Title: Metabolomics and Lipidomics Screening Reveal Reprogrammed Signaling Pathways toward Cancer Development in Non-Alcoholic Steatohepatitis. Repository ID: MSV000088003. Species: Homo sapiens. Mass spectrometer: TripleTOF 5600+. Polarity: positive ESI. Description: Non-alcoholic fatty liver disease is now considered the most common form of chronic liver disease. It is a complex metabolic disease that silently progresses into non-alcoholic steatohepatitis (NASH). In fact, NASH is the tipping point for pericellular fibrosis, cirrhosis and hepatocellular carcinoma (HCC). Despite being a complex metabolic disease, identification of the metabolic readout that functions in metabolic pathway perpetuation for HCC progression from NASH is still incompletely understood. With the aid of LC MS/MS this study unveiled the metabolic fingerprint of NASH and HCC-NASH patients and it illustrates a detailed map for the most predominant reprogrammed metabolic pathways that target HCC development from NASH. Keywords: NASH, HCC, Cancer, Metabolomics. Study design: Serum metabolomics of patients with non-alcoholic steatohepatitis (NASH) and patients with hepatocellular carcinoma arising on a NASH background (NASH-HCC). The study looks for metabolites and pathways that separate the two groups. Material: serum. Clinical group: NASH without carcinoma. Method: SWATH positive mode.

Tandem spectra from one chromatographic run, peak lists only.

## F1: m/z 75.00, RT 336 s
59.050;100
60.047;16
69.045;15
53.001;14
61.036;8
58.027;7
73.064;6
55.057;6
65.038;5
51.021;5

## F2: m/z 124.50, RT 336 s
120.080;100
103.053;73
77.038;67
91.054;26
51.022;19
59.048;15
118.084;14
65.038;11
58.064;11
121.083;10
104.056;10
53.038;9
93.067;8
79.053;7

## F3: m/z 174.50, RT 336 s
120.081;100
103.054;26
121.084;23
166.088;14
77.039;8
93.070;7
91.055;7
79.054;6
160.078;6
131.051;6
104.058;5
107.050;4

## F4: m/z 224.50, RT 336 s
210.050;100
146.061;96
120.082;94
205.161;89
149.025;87
192.068;75
211.110;69
166.087;63
118.067;55
136.077;52
174.058;38
94.065;37
120.047;36
219.177;34

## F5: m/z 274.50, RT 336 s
149.024;100
150.028;19
137.047;13
120.081;12
136.062;11
210.051;10
265.157;7
261.097;7
226.026;7
263.102;6
175.105;6
205.086;6
253.107;5
268.107;4

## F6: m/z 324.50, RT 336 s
166.085;100
120.080;55
310.128;25
307.046;23
319.135;21
321.128;18
167.089;14
302.206;14
311.130;11
152.071;10
226.022;9
305.144;9
320.148;9
210.048;8

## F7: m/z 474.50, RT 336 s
341.017;100
445.121;83
221.084;67
226.024;62
429.089;56
147.065;46
369.123;43
295.103;42
207.034;41
241.997;35
342.018;35
446.125;35
447.122;34
430.094;34

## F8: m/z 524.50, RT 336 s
281.051;100
282.051;34
226.022;30
503.104;30
504.107;28
221.082;23
519.137;22
241.996;21
147.065;19
369.118;18
283.045;17
326.969;17
415.039;14
505.105;14

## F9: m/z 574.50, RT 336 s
241.997;100
210.048;99
226.024;91
397.114;71
562.215;48
553.190;45
556.288;39
552.293;39
391.096;36
221.084;34
413.082;34
407.069;33
373.889;28
567.310;26

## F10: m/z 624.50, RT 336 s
355.069;100
610.182;100
611.190;82
612.187;68
356.074;41
242.000;40
613.183;27
226.023;24
357.074;22
221.083;19
489.030;17
281.056;15
210.051;13
267.005;12

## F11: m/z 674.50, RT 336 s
241.999;100
429.099;69
226.026;48
665.190;42
658.124;34
355.071;33
431.089;31
430.098;31
341.023;29
669.209;26
658.352;25
655.792;22
656.343;22
471.043;22

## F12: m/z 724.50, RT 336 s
241.997;100
600.159;41
226.023;34
716.637;23
714.340;23
375.142;21
704.917;20
487.021;19
204.046;19
585.179;16
210.051;16
719.078;14
708.348;14
112.899;13

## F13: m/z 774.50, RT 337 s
758.411;100
759.420;36
758.237;28
241.998;18
759.230;14
760.204;10
760.404;10
471.046;9
226.028;7
766.153;6
753.308;6
600.133;5
662.879;5
770.409;5

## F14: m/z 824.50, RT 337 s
241.998;100
802.360;63
810.878;58
803.358;57
226.023;55
816.394;55
821.393;53
811.347;52
804.980;52
821.645;41
487.011;38
820.905;35
600.143;35
204.040;33

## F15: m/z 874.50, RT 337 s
242.000;100
872.868;68
586.190;35
600.146;31
858.473;31
584.153;30
112.897;28
680.851;27
594.135;25
285.006;25
871.173;25
858.903;24
856.083;24
840.511;24

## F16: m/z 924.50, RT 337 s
242.000;100
908.292;78
904.724;59
907.240;56
918.701;50
914.091;50
913.077;48
920.770;42
905.075;42
905.131;39
910.250;39
919.123;34
909.958;34
905.780;33

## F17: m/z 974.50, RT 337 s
966.347;100
968.150;67
963.875;66
959.058;66
241.999;60
971.444;59
968.831;59
962.120;59
955.791;59
967.327;56
204.047;55
968.263;52
963.441;45
962.450;44

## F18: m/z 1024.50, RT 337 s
241.999;100
1007.911;56
842.592;48
244.002;43
204.043;41
1003.807;32
1022.239;28
1016.207;28
1017.783;28
1013.040;28
1012.240;28
1004.694;28
112.895;23
616.098;22

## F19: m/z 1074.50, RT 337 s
1056.718;100
242.000;99
1064.539;48
1072.514;44
471.048;39
112.895;36
226.019;34
1057.893;33
204.043;31
1067.585;30
1065.353;30
1054.346;29
828.972;26
616.122;25

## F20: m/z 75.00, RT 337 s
59.050;100
60.045;23
69.046;17
53.002;16
55.052;12
61.039;9
72.080;8
53.037;7
65.037;6
68.048;5
60.081;5

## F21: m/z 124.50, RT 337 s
120.081;100
103.055;81
77.038;75
91.053;31
51.022;19
118.087;17
58.065;16
59.049;14
65.038;14
104.058;13
121.084;13
53.038;12
78.040;12
122.097;11

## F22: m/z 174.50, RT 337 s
120.081;100
103.055;23
121.084;20
166.087;13
77.039;8
91.055;7
93.070;7
79.055;6
131.050;5
104.058;4

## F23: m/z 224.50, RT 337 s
146.062;100
149.024;82
205.160;81
120.082;80
210.050;78
192.065;64
166.086;58
211.112;43
136.077;42
174.055;38
120.045;36
118.065;29
177.131;28
94.067;26

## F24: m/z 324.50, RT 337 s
166.086;100
120.080;65
319.138;15
321.139;13
167.089;12
310.131;11
121.083;11
152.068;11
160.076;10
210.052;8
307.045;7
302.205;6
131.049;5
197.928;5

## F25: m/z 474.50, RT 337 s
341.019;100
445.118;84
429.085;70
221.085;58
226.023;55
207.030;51
147.064;44
342.018;41
462.164;40
369.124;40
281.049;38
241.999;38
446.118;36
447.105;32

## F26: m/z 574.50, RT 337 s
210.049;100
397.108;73
226.025;68
241.999;64
413.082;43
221.084;33
552.221;29
505.158;22
223.083;19
487.020;18
321.149;17
369.122;17
429.057;17
204.035;17

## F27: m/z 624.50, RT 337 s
610.184;100
355.073;65
612.186;60
611.187;55
356.075;26
613.182;23
241.998;20
221.084;17
357.070;16
226.024;13
281.051;12
400.992;9
614.182;9
487.018;9

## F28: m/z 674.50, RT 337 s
226.027;100
241.999;86
341.017;72
667.199;68
429.088;66
355.068;58
651.265;52
656.320;47
653.133;47
430.105;42
431.076;38
503.007;36
243.998;30
594.118;30

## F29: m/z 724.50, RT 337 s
241.997;100
226.023;96
716.091;52
718.073;38
584.175;36
541.050;33
702.892;31
471.055;31
719.069;29
210.047;27
204.041;27
708.351;25
373.890;24
502.982;21

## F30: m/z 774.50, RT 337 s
758.412;100
759.424;27
758.231;26
759.229;21
760.206;19
242.000;13
204.043;10
762.182;7
761.215;7
487.011;6
762.218;5
758.164;5
471.041;5
281.048;5

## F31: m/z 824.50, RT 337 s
241.996;100
811.391;56
226.021;48
821.139;48
810.894;44
821.395;40
803.030;37
811.646;31
616.133;31
818.323;30
805.957;29
817.189;27
243.995;24
600.146;24

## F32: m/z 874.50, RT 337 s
241.997;100
872.813;66
862.076;65
226.028;58
471.035;37
861.130;36
851.872;36
204.039;30
870.888;29
859.896;29
854.083;29
851.510;29
841.624;28
676.877;26

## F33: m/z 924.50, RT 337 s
241.999;100
922.037;85
112.893;47
226.025;40
600.152;39
473.024;31
920.057;30
404.017;24
905.398;24
899.721;24
487.001;20
909.852;18
909.034;18
909.298;18

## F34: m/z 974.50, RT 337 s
241.998;100
955.443;94
954.763;68
968.464;65
963.102;65
966.333;55
957.789;49
968.145;39
226.023;36
967.341;32
584.173;31
285.009;27
972.099;26
970.999;26

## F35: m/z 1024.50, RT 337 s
242.000;100
1002.990;70
1016.727;62
204.042;46
1006.119;44
226.014;42
1021.741;35
1008.818;35
1007.948;35
1005.779;35
997.260;35
971.720;35
1015.184;27
1010.022;26

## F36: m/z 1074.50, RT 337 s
241.996;100
1067.383;58
1054.107;57
1071.685;49
1070.927;32
1052.438;32
1054.871;29
1050.948;29
1071.824;26
1072.998;26
1064.531;26
1056.869;26
204.044;25
947.633;24

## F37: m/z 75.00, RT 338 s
59.049;100
69.044;16
60.048;14
61.028;13
53.002;11
70.063;8
55.052;6
65.039;6
58.871;5
51.024;4
72.078;4

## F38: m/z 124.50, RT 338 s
120.082;100
103.055;67
77.039;64
118.087;31
91.054;31
51.023;17
58.065;14
121.084;14
59.049;13
65.038;12
122.096;11
93.069;11
53.038;9
78.041;9

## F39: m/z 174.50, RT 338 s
120.081;100
103.054;24
121.084;23
166.087;12
93.070;7
77.038;7
91.054;6
79.054;6
131.051;5
160.077;5
104.056;5

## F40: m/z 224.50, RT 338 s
205.156;100
210.049;85
149.022;72
146.059;71
166.086;68
120.079;67
211.107;56
192.064;53
118.063;49
120.043;39
220.179;35
174.052;34
159.065;33
136.075;33

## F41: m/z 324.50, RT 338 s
166.086;100
120.080;67
319.136;23
307.047;20
310.130;19
321.134;18
167.089;15
305.149;14
152.070;12
311.132;10
210.051;10
121.085;9
160.075;9
226.026;8

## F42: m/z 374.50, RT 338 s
355.073;100
210.050;64
149.024;53
226.025;50
267.001;46
188.069;45
371.106;45
182.083;40
166.086;40
356.068;33
372.105;27
365.129;25
199.926;25
242.001;24

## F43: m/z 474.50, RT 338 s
445.118;100
429.092;81
341.017;80
221.083;52
369.122;47
446.120;39
226.020;38
295.103;36
430.095;36
242.000;35
342.016;32
431.095;29
207.030;29
447.122;28

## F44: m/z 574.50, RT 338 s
210.046;100
226.025;80
241.998;63
413.091;49
397.100;44
567.316;38
398.118;36
553.259;33
370.114;31
415.084;24
572.308;24
564.101;24
555.254;23
166.087;23

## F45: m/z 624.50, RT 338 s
610.180;100
355.072;72
611.185;59
612.179;54
356.076;28
241.997;25
613.187;18
281.052;17
221.083;15
226.023;14
357.064;13
210.056;9
267.001;9
614.161;9

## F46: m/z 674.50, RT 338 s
241.998;100
429.094;95
226.026;71
204.040;70
355.068;61
489.019;56
341.014;49
670.056;42
518.120;32
665.743;31
660.248;31
244.000;30
600.163;25
471.039;22

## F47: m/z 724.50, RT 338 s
241.998;100
226.023;83
705.268;52
600.151;43
243.995;37
701.388;37
704.069;36
204.043;25
489.000;22
710.303;21
703.012;21
660.909;20
638.762;20
595.202;19

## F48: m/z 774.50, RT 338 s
758.417;100
759.404;40
761.237;22
760.211;22
760.426;21
241.996;17
758.209;12
226.025;11
759.232;11
594.130;8
243.994;7
758.299;7
584.166;7
504.121;7

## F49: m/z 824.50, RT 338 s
242.001;100
821.652;77
226.026;55
816.673;53
821.164;47
817.028;44
810.645;44
821.397;41
803.707;41
802.380;41
765.214;40
112.894;36
817.641;29
807.987;29

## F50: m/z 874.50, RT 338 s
856.132;100
241.999;87
866.709;60
600.148;50
855.760;46
226.023;46
643.135;34
471.055;34
502.995;33
852.029;33
869.938;27
853.745;26
852.112;26
710.047;24

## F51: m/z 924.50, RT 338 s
241.998;100
908.240;96
910.751;96
908.847;64
905.803;60
906.095;60
906.277;48
600.132;45
243.996;40
921.428;32
922.000;32
916.805;32
902.719;32
913.387;32

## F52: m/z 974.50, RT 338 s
241.999;100
951.741;45
951.886;39
727.017;34
961.806;32
957.938;32
226.023;32
968.129;29
965.675;29
964.444;26
960.790;26
112.893;26
916.941;25
892.922;25

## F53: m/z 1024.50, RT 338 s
241.996;100
1002.628;63
1022.720;51
1016.561;41
1011.829;35
1001.140;30
1000.819;28
1005.376;25
226.025;22
1020.694;20
1017.169;20
1015.215;20
1010.262;20
1008.898;20

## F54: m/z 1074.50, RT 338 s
241.999;100
1056.558;74
1057.916;35
204.046;31
112.895;29
1072.712;28
1060.177;28
1056.284;28
1054.813;28
980.642;27
226.027;21
1069.786;21
1066.048;21
1056.788;21

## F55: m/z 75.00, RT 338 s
59.051;100
69.045;23
53.003;21
61.036;17
56.051;10
60.045;9
55.054;7
71.057;7
51.023;7
65.038;4
53.041;4

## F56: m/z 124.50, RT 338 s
120.081;100
103.054;78
77.039;63
91.054;35
118.086;34
58.066;17
51.024;14
104.056;13
65.039;13
93.069;13
121.085;13
59.049;12
53.039;11
122.095;10

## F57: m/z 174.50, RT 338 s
120.079;100
103.052;26
121.083;20
166.087;12
77.038;9
91.053;7
93.068;6
79.053;5
131.050;5
104.056;4

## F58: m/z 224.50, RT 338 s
205.159;100
120.080;92
146.059;90
210.050;68
192.067;58
149.023;57
118.065;53
211.110;44
159.065;42
174.056;41
136.074;38
166.084;37
209.097;32
220.181;30

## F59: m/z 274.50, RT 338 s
149.023;100
205.085;10
120.080;10
150.029;9
137.048;6
210.051;6
136.065;6
121.028;5

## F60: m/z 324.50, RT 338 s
166.087;100
120.081;62
319.141;17
167.090;17
310.134;16
160.078;12
226.026;11
321.144;10
121.084;9
305.146;9
152.071;8
311.132;7
301.146;7
242.002;7
